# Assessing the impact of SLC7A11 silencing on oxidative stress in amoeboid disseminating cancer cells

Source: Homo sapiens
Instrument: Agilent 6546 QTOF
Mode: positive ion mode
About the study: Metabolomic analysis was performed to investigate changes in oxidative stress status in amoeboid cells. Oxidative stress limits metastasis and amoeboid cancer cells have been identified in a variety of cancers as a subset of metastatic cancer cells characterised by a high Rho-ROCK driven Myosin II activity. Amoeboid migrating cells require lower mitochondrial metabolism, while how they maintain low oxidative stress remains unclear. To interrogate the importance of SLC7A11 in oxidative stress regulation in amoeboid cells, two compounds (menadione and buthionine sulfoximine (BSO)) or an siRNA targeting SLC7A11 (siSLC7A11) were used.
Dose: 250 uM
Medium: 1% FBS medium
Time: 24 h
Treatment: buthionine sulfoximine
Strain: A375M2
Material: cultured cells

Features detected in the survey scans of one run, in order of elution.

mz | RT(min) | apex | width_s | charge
218.948 | 2.09 | 7.0e3 | 43 | -
136.930 | 2.13 | 9.5e3 | 136 | -
200.899 | 2.16 | 6.0e3 | 95 | -
109.942 | 2.18 | 1.8e4 | 72 | -
252.872 | 2.21 | 6.0e3 | 48 | -
574.833 | 2.23 | 6.0e3 | 35 | -
196.916 | 2.28 | 1.6e4 | 126 | -
510.825 | 2.29 | 9.2e3 | 64 | -
413.848 | 2.29 | 6.2e3 | 99 | -
450.809 | 2.34 | 1.3e4 | 64 | -
410.816 | 2.38 | 1.0e4 | 81 | -
332.858 | 2.38 | 6.3e3 | 17 | -
302.902 | 2.39 | 5.9e3 | 7 | -
236.909 | 2.43 | 6.2e3 | 25 | -
116.941 | 2.44 | 4.4e4 | 84 | -
174.877 | 2.44 | 9.1e3 | 30 | -
216.897 | 2.46 | 8.5e3 | 34 | -
176.979 | 2.46 | 6.4e3 | 24 | -
214.927 | 2.48 | 2.3e4 | 62 | -
198.917 | 2.48 | 1.3e4 | 86 | -
224.885 | 2.48 | 1.1e4 | 41 | -
258.881 | 2.48 | 1.0e4 | 45 | -
333.851 | 2.48 | 8.9e3 | 33 | -
278.905 | 2.49 | 1.9e4 | 74 | -
302.891 | 2.51 | 4.3e4 | 47 | -
126.936 | 2.51 | 1.6e4 | 48 | -
298.869 | 2.53 | 3.8e4 | 39 | -
117.930 | 2.53 | 2.0e4 | 53 | -
118.927 | 2.53 | 1.1e4 | 95 | -
320.851 | 2.53 | 8.2e3 | 44 | -
252.864 | 2.54 | 1.1e4 | 33 | -
218.889 | 2.54 | 1.1e4 | 71 | -
326.857 | 2.54 | 6.5e3 | 27 | -
305.873 | 2.54 | 6.2e3 | 18 | -
428.827 | 2.56 | 3.9e4 | 85 | -
200.928 | 2.56 | 2.6e4 | 102 | -
314.878 | 2.56 | 1.1e4 | 62 | -
304.886 | 2.56 | 8.6e3 | 53 | -
225.902 | 2.56 | 8.1e3 | 27 | -
421.832 | 2.56 | 6.1e3 | 9 | -
